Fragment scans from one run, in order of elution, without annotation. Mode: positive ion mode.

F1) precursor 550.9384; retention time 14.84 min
298.333 100
535.404 80
299.323 25
296.246 6
534.786 5
505.205 5
532.302 5
283.143 4
534.391 4
447.316 4
531.465 4
300.301 3
531.245 3
425.146 3
341.126 3
508.332 2
507.371 2
239.062 2
223.147 2
385.308 2
506.152 2
533.202 2
298.838 2
461.230 2
485.178 2
504.209 2
491.427 2
459.334 2

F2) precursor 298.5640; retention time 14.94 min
101.082 100
180.026 60
159.115 45
268.272 44
270.271 24
253.052 17
264.053 16
260.208 11
184.205 7
164.969 3

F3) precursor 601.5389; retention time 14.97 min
583.354 100
599.437 74
543.417 49
597.439 48
261.110 46
582.402 42
584.453 41
545.362 40
581.395 39
389.142 38
557.463 36
415.170 34
541.342 32
485.419 31
555.331 31
527.349 29
319.245 27
565.352 27
333.178 26
596.270 25
585.309 25
513.450 23
482.417 23
539.412 22
553.295 21
405.057 21
458.299 20
262.098 20

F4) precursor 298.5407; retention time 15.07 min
239.209 100
256.209 85
251.959 78
268.148 71
179.210 45
269.209 38
270.241 33
186.208 25
182.172 10

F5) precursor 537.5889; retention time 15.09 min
255.117 100
401.256 33
520.350 18
497.215 16
256.109 13
491.278 12
519.235 11
197.060 10
425.202 8
518.236 8
213.078 7
493.311 7
478.382 7
402.314 7
492.123 7
476.179 6
479.157 6
371.126 6
477.326 6
448.305 6
251.084 5
521.168 5
186.959 5
424.225 5
408.309 5
506.472 4
474.903 4
465.137 4

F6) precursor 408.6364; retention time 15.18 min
350.261 100
366.284 89
364.301 40
380.262 39
390.306 36
268.134 34
351.265 30
367.258 28
226.128 27
240.108 20
391.218 20
322.261 12
381.265 11
363.240 10
269.120 9
242.199 9
352.283 8
213.136 7
252.224 7
294.181 6
391.393 6
338.172 6
365.345 6
267.171 5
284.161 5
225.144 5
227.108 5
255.099 4

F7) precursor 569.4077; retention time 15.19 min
313.183 100
312.359 33
255.087 33
271.131 18
314.130 13
371.227 8
513.269 7
300.293 6
311.113 5
315.114 4
379.169 4
550.405 4
553.303 3
552.285 3
533.276 3
256.106 3
549.517 3
411.315 3
425.270 3
413.059 3
327.194 2
535.126 2
431.234 2
473.305 2
178.016 2
551.495 2
549.179 2
272.175 2

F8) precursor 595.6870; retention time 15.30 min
313.182 100
255.137 24
271.123 21
314.130 20
576.413 7
577.224 4
331.152 4
509.221 4
425.042 4
213.059 3
513.364 3
578.219 3
469.131 3
256.069 3
475.051 3
311.059 3
380.351 3
327.172 2
392.211 2
355.153 2
283.161 2
477.240 2
417.178 2
273.121 2
549.082 2
449.163 2
553.198 2
382.023 2

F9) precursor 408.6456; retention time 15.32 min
363.222 100
350.242 64
366.331 55
284.114 53
283.112 52
391.201 45
390.259 43
357.327 36
365.261 26
380.260 23
281.170 23
351.321 22
265.120 20
269.067 18
266.156 17
392.199 17
268.119 16
364.216 16
239.094 16
296.120 16
195.055 15
267.182 14
367.293 14
335.122 14
285.123 14
282.134 13
389.272 13
319.137 13

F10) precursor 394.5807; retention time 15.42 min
134.096 100
323.234 47
268.142 33
322.287 29
269.119 13
135.112 11
282.162 10
267.144 8
324.305 6
308.212 5
283.103 5
375.300 4
251.102 4
252.128 4
133.092 3
335.234 3
225.100 3
305.187 3
309.194 2
206.178 2
270.105 2
229.069 2
253.306 2
226.209 2
293.178 2
199.008 2
211.045 2
265.179 2

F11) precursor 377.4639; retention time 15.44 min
293.191 100
251.124 47
283.168 22
253.131 22
294.173 20
307.167 17
297.203 12
237.112 11
183.089 10
335.299 9
157.061 8
225.110 7
213.132 7
265.170 7
209.132 7
252.085 7
197.066 7
311.298 6
199.093 6
211.133 6
279.196 6
321.222 5
269.178 5
227.105 5
292.128 4
270.102 4
223.113 4
254.122 4

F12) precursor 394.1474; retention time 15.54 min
268.137 100
269.130 34
267.149 17
335.264 12
199.073 10
211.145 8
270.092 6
336.199 6
251.161 6
375.353 6
323.224 5
253.188 4
309.167 4
235.112 3
249.100 3
376.340 3
291.140 3
283.239 2
305.191 2
239.032 2
209.064 2
349.295 2
213.174 2
225.090 2
297.191 2
227.136 2
181.124 2
195.131 2

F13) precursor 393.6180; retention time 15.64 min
268.155 100
269.163 47
267.115 21
335.213 16
199.101 9
134.108 9
251.147 9
211.070 6
375.257 6
270.193 6
309.252 6
336.171 5
322.202 5
283.194 4
323.194 4
291.134 4
253.155 4
241.156 4
281.190 3
185.109 3
252.118 3
249.083 3
173.151 3
292.166 3
212.115 2
265.232 2
161.147 2
223.160 2

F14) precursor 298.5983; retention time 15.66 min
199.053 100
252.960 63
270.317 41
268.147 40
280.209 39
121.053 30
252.209 26
263.272 25
256.272 21
100.082 7

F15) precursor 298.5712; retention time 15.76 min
242.178 100
114.116 53
280.209 36
279.146 26
254.178 19
252.771 15
145.049 7

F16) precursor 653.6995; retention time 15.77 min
317.195 100
371.197 35
373.228 20
313.187 14
318.172 14
329.131 5
374.234 5
372.156 4
271.126 4
319.231 3
619.318 3
513.216 2
649.438 2
392.207 2
266.991 2
409.259 2
515.750 2
609.108 2
635.361 2
477.334 2
485.346 2
537.327 2
479.276 2
582.366 2
359.279 1
314.301 1
592.406 1
625.366 1

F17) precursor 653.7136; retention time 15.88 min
317.193 100
373.224 25
318.182 16
319.134 9
371.233 9
374.289 8
609.391 4
372.233 3
375.380 2
316.208 2
525.298 2
637.357 2
634.374 2
313.181 2
491.220 2
413.197 2
610.325 2
493.330 2
408.450 2
651.378 2
617.389 2
589.381 1
329.119 1
616.490 1
542.459 1
299.241 1
635.341 1
608.147 1

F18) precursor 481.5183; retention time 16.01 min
355.160 100
356.197 22
325.184 18
465.330 16
326.232 7
283.168 7
463.223 6
435.105 4
453.270 4
421.329 4
438.279 3
226.236 3
410.296 3
139.053 3
381.211 2
226.926 2
460.166 2
399.319 2
473.745 2
462.476 2
419.209 2
241.295 2
464.025 2
308.085 2
464.307 2
427.055 2
195.151 2
394.899 2

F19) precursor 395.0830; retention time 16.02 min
269.178 100
377.315 23
268.103 15
311.202 13
271.131 12
270.140 12
177.142 10
267.117 8
241.109 8
229.189 8
325.285 8
253.134 8
293.195 7
134.119 7
283.254 7
173.022 7
215.124 6
349.160 6
337.358 5
251.229 5
307.186 5
135.100 5
195.014 5
335.271 5
255.111 5
351.228 4
227.093 4
297.113 4

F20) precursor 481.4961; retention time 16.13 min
465.292 100
283.121 80
355.188 72
435.315 46
463.334 39
239.109 28
399.163 19
436.227 16
226.983 16
464.334 15
270.322 15
437.313 15
177.149 13
462.394 13
453.216 12
356.247 10
479.323 9
466.258 9
435.861 9
461.363 8
311.130 7
425.330 7
190.022 7
459.430 6
241.121 6
334.991 6
394.249 6
255.085 6

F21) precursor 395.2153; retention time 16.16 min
269.148 100
268.137 92
377.280 84
375.292 47
311.220 35
335.311 32
267.125 28
376.226 28
134.103 27
322.225 19
281.206 19
251.155 19
211.082 18
325.258 15
349.259 15
225.132 15
323.146 14
291.212 13
253.109 13
309.208 13
185.006 12
306.166 12
277.212 12
255.164 12
241.183 12
270.171 11
213.121 11
378.368 11

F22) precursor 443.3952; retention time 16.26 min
261.103 100
385.174 89
427.332 87
425.275 78
441.318 65
424.219 62
397.174 60
387.179 54
262.239 52
399.213 51
189.139 47
386.343 43
311.363 41
147.182 39
383.459 35
231.214 35
415.407 34
398.225 33
301.175 32
381.268 32
241.159 30
426.136 30
315.056 29
325.230 27
345.206 27
213.028 27
247.086 27
373.898 26

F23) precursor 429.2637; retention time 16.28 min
311.268 100
309.256 23
409.300 22
301.047 21
410.300 20
371.232 14
411.178 13
147.037 12
267.104 12
310.219 11
347.867 10
327.222 10
427.233 9
412.101 8
383.178 8
369.240 8
170.981 8
260.847 8
165.107 7
313.345 7
412.330 6
302.055 6
189.033 6
383.368 6
261.069 6
399.167 6
284.965 6
283.122 6

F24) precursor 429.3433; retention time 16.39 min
311.276 100
309.294 43
371.323 21
410.287 19
147.042 17
409.223 14
301.069 14
427.333 13
261.071 10
310.236 10
299.231 9
315.044 9
412.246 9
324.299 8
383.179 8
369.256 8
271.105 8
411.242 7
327.164 7
259.798 6
318.304 6
188.965 6
303.193 6
325.219 5
373.406 5
360.104 4
281.123 4
165.058 4

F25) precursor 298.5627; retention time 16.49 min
268.278 100
239.146 22
270.334 21
212.241 8
254.083 8
252.736 6

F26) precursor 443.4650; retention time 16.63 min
399.194 100
261.095 80
385.240 62
424.337 50
427.303 47
441.303 41
397.222 34
386.299 26
306.756 24
215.085 23
309.233 23
426.216 22
397.017 22
398.190 22
379.220 20
383.149 20
414.335 19
428.340 19
230.095 19
367.171 19
311.305 18
350.354 17
312.160 17
330.220 17
319.050 16
401.260 16
231.093 16
425.220 16

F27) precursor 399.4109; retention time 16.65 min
299.165 100
311.316 32
147.048 27
199.000 23
217.107 20
379.309 16
380.292 15
244.108 15
397.224 15
341.101 14
381.282 14
382.376 13
309.203 11
300.231 10
245.010 10
369.283 10
339.025 10
158.147 10
269.102 9
256.192 9
213.147 9
353.343 9
231.095 9
272.158 9
355.202 8
191.115 8
330.153 7
281.149 7

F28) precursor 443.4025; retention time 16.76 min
385.239 100
261.077 100
425.306 77
399.162 71
311.192 70
441.259 66
424.345 64
397.279 49
398.266 45
367.375 43
414.277 34
386.368 34
427.224 29
309.235 29
301.117 28
318.175 27
325.139 27
399.349 27
426.212 26
313.115 23
396.262 23
265.112 22
300.168 22
149.022 21
358.136 21
323.098 21
325.333 21
183.042 20

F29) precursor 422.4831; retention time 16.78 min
336.273 100
337.296 31
134.128 22
377.237 14
322.262 11
148.094 11
351.285 9
350.266 8
195.093 7
321.115 6
338.257 5
296.233 5
323.138 4
405.254 4
149.152 3
146.990 3
364.287 3
406.187 2
135.086 2
239.117 2
352.304 2
340.332 2
177.066 2
378.348 2
259.225 2
297.210 1
196.081 1
120.100 1

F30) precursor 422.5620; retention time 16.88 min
336.260 100
337.243 28
148.122 14
377.273 14
134.108 12
322.204 12
350.246 11
321.133 9
296.249 6
195.131 6
351.204 5
323.252 4
338.302 3
135.140 3
162.156 3
364.272 3
378.278 2
147.011 2
308.165 2
392.272 2
309.222 2
120.049 2
375.146 1
406.191 1
403.189 1
239.154 1
365.294 1
404.281 1

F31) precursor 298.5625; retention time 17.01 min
282.348 100
269.209 45
280.151 42
271.116 33
194.022 28
197.897 26
270.299 7
158.110 6
251.173 5

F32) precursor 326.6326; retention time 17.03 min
187.218 100
271.117 43
184.021 34
172.050 15
127.023 12
241.147 10
283.149 10
155.123 10
269.169 9
284.142 8
267.148 8
309.141 8
281.199 8
213.085 8
270.286 8
271.897 7

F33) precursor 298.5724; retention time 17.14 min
268.203 100
251.210 41
219.237 26
253.307 14
270.176 10
252.959 9
245.177 8
262.206 5
279.040 2
251.981 2
199.072 2

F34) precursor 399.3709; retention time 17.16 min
299.095 100
311.285 100
199.090 84
341.209 53
296.253 51
147.071 41
217.048 37
337.207 34
164.003 26
381.301 26
379.329 23
313.132 22
382.268 22
283.309 22
344.085 22
327.246 19
142.908 19
243.053 18
321.216 18
307.929 18
314.330 18
318.835 18
186.976 18
228.290 17
327.052 16
236.897 16
372.210 16
186.116 15

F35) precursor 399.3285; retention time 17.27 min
299.131 100
199.013 80
311.320 58
147.083 46
341.251 45
381.229 33
296.221 31
283.255 26
342.341 25
298.284 25
382.257 24
353.276 23
131.114 23
354.044 18
338.949 18
383.280 18
379.187 17
380.360 17
397.193 15
311.085 15
384.425 15
229.180 14
215.059 14
281.207 13
310.308 13
216.969 13
231.266 12
307.339 12

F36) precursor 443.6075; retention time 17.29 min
261.061 100
399.194 86
385.266 45
441.324 38
425.235 35
387.186 33
424.268 32
382.235 30
311.182 30
317.165 29
397.229 26
367.399 25
262.035 24
383.346 23
424.504 21
189.123 21
357.346 20
423.346 20
231.081 20
271.084 19
427.121 18
314.991 18
398.252 17
310.272 17
341.286 17
371.219 16
413.169 16
274.710 15

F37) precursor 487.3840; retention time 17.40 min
485.308 100
305.151 57
429.242 44
264.145 40
467.344 39
471.228 35
441.363 31
306.135 27
367.174 27
303.109 26
426.391 24
430.329 23
443.146 22
470.294 22
265.252 21
315.185 21
440.717 21
415.333 18
231.110 18
437.384 17
441.121 17
397.386 17
219.004 16
439.256 16
217.104 15
163.038 15
323.338 13
466.515 13

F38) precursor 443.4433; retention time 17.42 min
261.096 100
399.168 59
357.184 43
385.266 40
397.178 36
356.286 30
426.233 28
383.349 24
387.254 21
396.360 21
263.098 20
306.771 20
424.304 20
185.053 20
427.255 19
283.233 19
271.072 18
331.025 18
262.047 17
327.138 17
253.200 16
176.988 16
247.120 15
308.792 15
321.158 15
212.929 15
363.194 14
303.058 14

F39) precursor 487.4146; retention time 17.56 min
305.117 100
485.357 81
264.101 48
429.266 47
229.073 41
471.344 40
468.297 36
439.381 35
315.122 31
306.203 30
441.218 27
471.077 26
469.157 26
444.184 24
469.376 23
367.244 23
427.379 23
440.239 22
476.831 21
415.112 20
287.153 19
443.120 18
327.236 18
435.334 18
347.300 16
470.288 16
442.329 16
401.133 15

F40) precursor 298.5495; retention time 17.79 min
241.276 100
279.239 72
215.115 55
250.240 55
282.209 43
270.209 39
253.084 35
186.178 29
176.039 16
277.956 6
195.105 6

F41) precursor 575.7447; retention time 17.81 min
559.273 100
557.183 53
557.433 51
447.336 45
247.257 37
556.251 37
313.260 36
503.395 35
263.201 34
558.379 34
551.665 34
444.667 33
508.993 33
567.434 33
554.025 32
336.092 32
534.230 31
528.260 28
546.323 28
559.993 27
556.585 26
531.519 25
573.443 25
433.332 25
512.805 24
381.211 23
476.084 23
531.198 23

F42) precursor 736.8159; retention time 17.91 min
480.283 100
481.292 29
718.490 20
719.493 9
269.077 7
393.271 7
300.282 7
478.278 5
436.291 5
394.145 4
241.089 4
420.250 4
716.494 4
270.040 4
235.069 4
482.320 3
297.103 3
670.571 3
253.951 3
323.156 3
637.742 3
545.622 2
327.120 2
271.077 2
395.175 2
572.455 2
717.337 2
309.010 2

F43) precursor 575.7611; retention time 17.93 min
336.134 100
314.223 100
528.887 99
531.318 98
554.410 91
552.229 89
553.631 82
546.264 79
556.359 78
529.186 77
308.054 77
530.365 71
319.216 70
241.135 70
263.257 68
554.046 66
279.086 66
313.261 64
495.367 64
559.202 61
412.274 57
558.422 54
529.920 54
247.277 52
540.087 51
277.014 50
350.115 50
533.377 49

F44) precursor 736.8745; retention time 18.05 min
480.296 100
481.245 36
718.467 16
269.051 14
719.467 12
300.290 8
478.276 7
393.286 6
718.612 5
720.418 4
436.331 4
394.219 4
717.454 4
482.152 4
282.224 4
700.670 4
281.096 4
323.273 3
271.129 3
326.286 3
692.867 3
716.524 3
337.180 3
724.741 3
554.385 3
462.370 3
479.248 3
655.397 3

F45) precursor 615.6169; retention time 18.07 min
597.454 100
598.419 35
523.432 22
541.418 15
337.272 14
505.386 12
491.320 9
415.273 8
542.409 8
524.478 8
596.569 7
339.337 7
506.403 7
477.357 6
311.239 6
595.728 6
463.315 5
397.336 5
446.397 5
435.365 5
560.455 5
571.315 5
545.411 5
531.388 5
441.326 5
259.166 5
461.257 4
263.297 4

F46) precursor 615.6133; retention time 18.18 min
597.437 100
523.427 43
598.453 38
505.415 20
596.495 19
503.415 12
499.410 11
337.217 11
599.386 9
517.279 8
375.289 8
331.290 8
545.399 8
541.425 8
568.210 8
579.331 7
524.510 7
543.396 7
333.235 7
534.180 7
542.500 7
261.165 7
477.417 7
557.381 6
542.301 6
518.327 6
459.269 6
339.137 6

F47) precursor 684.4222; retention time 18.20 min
429.005 100
666.682 64
430.018 24
354.992 21
667.652 20
430.963 15
664.631 14
665.347 9
268.975 7
640.419 6
359.984 6
647.002 5
362.889 5
585.507 5
360.998 5
324.929 5
375.007 5
210.184 4
428.207 4
372.206 4
675.520 4
637.387 4
556.356 4
643.103 4
548.842 4
668.596 4
681.031 4
374.358 4

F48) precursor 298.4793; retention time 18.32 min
273.760 100
279.211 87
289.191 71
181.210 62
180.058 57
199.129 40
281.167 40
279.731 40
195.053 40
220.037 40
137.053 38
197.888 38
175.020 35
279.909 34
270.054 34
278.772 29
275.803 28
220.773 27
280.164 25
252.053 23
226.899 20
296.053 19
255.131 18
172.053 17
139.146 17
233.928 17
261.959 17

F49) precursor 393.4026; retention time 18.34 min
268.151 100
267.085 27
269.151 23
335.246 17
375.242 17
377.184 13
293.163 11
375.056 11
376.140 11
336.107 10
199.136 9
383.081 9
291.227 8
295.073 8
323.245 8
170.924 8
376.389 7
143.053 7
270.093 7
374.214 7
346.851 7
209.141 7
374.739 7
365.150 6
281.134 6
375.751 6
359.145 6
334.094 6

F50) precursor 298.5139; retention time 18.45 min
279.072 100
295.087 75
280.046 59
255.902 55
199.871 51
285.023 46
241.907 46
245.241 45
279.220 43
282.969 41
179.921 41
111.053 35
178.085 31
271.092 29
274.740 27
252.116 26
276.752 23
268.928 23
287.741 23
229.146 21
227.928 21
197.873 20
280.310 19
281.006 19
290.866 19
147.022 18
238.835 17
253.807 17

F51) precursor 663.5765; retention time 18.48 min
543.324 100
607.327 52
551.254 43
544.326 28
608.324 21
552.208 20
545.392 9
495.270 8
553.257 6
336.033 5
500.375 5
496.294 4
549.232 4
535.144 4
537.813 4
534.464 4
617.232 4
609.314 4
582.983 4
658.643 3
509.166 3
309.142 3
650.980 3
583.460 3
648.425 3
410.200 3
618.894 3
499.307 3

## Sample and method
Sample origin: Fungi
MS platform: amaZon X
Preparation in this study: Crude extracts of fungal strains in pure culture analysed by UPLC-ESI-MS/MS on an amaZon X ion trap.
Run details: method: UPLC-ESI-MS/MS, amaZon X; setting: root endosphere isolate; material: crude extract of pure fungal culture
Study: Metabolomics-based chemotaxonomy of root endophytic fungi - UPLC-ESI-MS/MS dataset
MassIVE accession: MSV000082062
